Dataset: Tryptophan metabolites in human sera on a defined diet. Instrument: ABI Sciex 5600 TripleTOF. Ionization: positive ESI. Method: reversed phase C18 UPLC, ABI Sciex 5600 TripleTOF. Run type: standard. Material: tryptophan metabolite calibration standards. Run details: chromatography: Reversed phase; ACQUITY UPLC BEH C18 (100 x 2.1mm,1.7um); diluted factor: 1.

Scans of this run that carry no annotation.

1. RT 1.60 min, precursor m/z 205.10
145.86 34%
115.00 60%
97.92 56%
72.90 96%
71.89 36%
56.91 85%
55.91 100%

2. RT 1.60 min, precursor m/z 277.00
184.78 31%
172.79 100%
129.81 17%
72.90 26%
55.91 28%

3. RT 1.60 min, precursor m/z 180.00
102.90 100%
78.00 87%
58.91 76%

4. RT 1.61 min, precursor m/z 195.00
165.00 94%
72.90 100%

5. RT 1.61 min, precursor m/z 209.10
190.84 65%
177.83 19%
167.84 44%
165.00 6%
160.84 15%
150.86 4%
150.84 10%
149.84 74%
138.99 4%
132.84 100%
92.86 3%
77.00 4%
72.90 24%
71.89 23%
55.91 8%

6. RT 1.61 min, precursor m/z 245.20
171.77 51%
72.90 100%

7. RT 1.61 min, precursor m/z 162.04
162.04 7%
161.98 30%
131.93 42%
113.92 22%
99.92 81%
98.91 99%
95.92 14%
89.90 86%
89.00 3%
85.90 8%
84.92 20%
84.90 3%
72.90 64%
71.89 25%
58.91 27%
57.91 100%
55.91 49%

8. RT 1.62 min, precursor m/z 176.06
157.91 8%
139.90 5%
129.91 3%
127.90 5%
117.88 8%
113.92 24%
111.91 19%
100.88 7%
100.88 7%
89.90 9%
72.90 46%
71.90 3%
71.89 4%
56.91 17%
55.91 100%

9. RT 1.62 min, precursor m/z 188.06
132.03 39%
106.01 62%
101.91 74%
101.90 17%
101.89 35%
100.91 26%
100.88 82%
72.90 70%
60.91 54%
59.90 20%
57.91 13%
56.91 94%
56.02 29%
55.91 100%

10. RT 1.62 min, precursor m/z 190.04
171.99 44%
72.90 29%
62.90 13%
55.91 100%

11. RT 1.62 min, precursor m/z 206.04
131.92 16%
99.91 24%
98.91 10%
89.90 39%
83.93 9%
77.00 12%
72.90 100%
71.90 22%
70.92 3%
55.91 59%
51.00 2%

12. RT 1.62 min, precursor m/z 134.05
74.90 100%
72.90 49%
70.91 39%
57.91 84%
56.94 9%
55.91 26%
53.91 42%
